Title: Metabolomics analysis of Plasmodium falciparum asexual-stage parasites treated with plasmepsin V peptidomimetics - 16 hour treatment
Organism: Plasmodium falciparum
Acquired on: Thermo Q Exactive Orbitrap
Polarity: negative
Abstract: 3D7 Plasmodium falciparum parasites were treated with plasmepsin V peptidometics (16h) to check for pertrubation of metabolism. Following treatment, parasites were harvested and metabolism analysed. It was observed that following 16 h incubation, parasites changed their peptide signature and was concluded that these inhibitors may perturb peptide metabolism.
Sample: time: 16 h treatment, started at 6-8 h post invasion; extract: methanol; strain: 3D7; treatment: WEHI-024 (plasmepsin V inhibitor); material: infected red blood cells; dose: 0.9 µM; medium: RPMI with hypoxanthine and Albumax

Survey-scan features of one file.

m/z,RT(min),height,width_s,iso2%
619.295,28.04,1.8e5,28,-
183.012,28.04,1.3e5,10,-
725.258,28.04,6.5e4,12,-
233.103,28.04,6.5e4,18,-
951.429,28.04,5.6e4,11,-
226.120,28.04,5.2e4,7,-
241.217,28.05,2.2e5,28,-
239.067,28.05,1.9e5,26,-
517.275,28.05,1.7e5,19,-
512.345,28.05,1.6e5,22,-
440.888,28.05,5.2e4,6,-
91.022,28.07,2.0e5,48,-
966.671,28.07,1.7e5,28,-
137.024,28.07,1.4e5,30,-
250.037,28.07,1.2e5,5,-
246.150,28.07,9.9e4,20,-
453.301,28.07,9.5e4,23,-
579.277,28.08,2.3e5,42,-
823.481,28.08,1.8e5,16,-
271.228,28.08,1.4e5,6,-
739.635,28.08,1.3e5,6,-
169.098,28.08,1.3e5,7,-
241.072,28.08,1.2e5,25,-
229.181,28.10,5.4e4,7,-
269.212,28.11,1.1e5,23,-
215.165,28.11,9.9e4,13,-
299.202,28.11,5.4e4,7,-
248.582,28.13,2.3e5,6,-
451.244,28.13,1.6e5,21,-
256.236,28.13,1.5e5,16,-
284.268,28.13,1.2e5,17,-
353.200,28.13,1.2e5,15,-
750.494,28.13,1.1e5,14,-
283.228,28.13,1.0e5,15,-
171.103,28.13,5.0e4,6,-
454.337,28.14,2.9e5,34,-
338.245,28.14,1.8e5,28,-
269.248,28.14,1.6e5,24,-
601.258,28.14,1.2e5,11,-
517.335,28.14,1.2e5,6,-
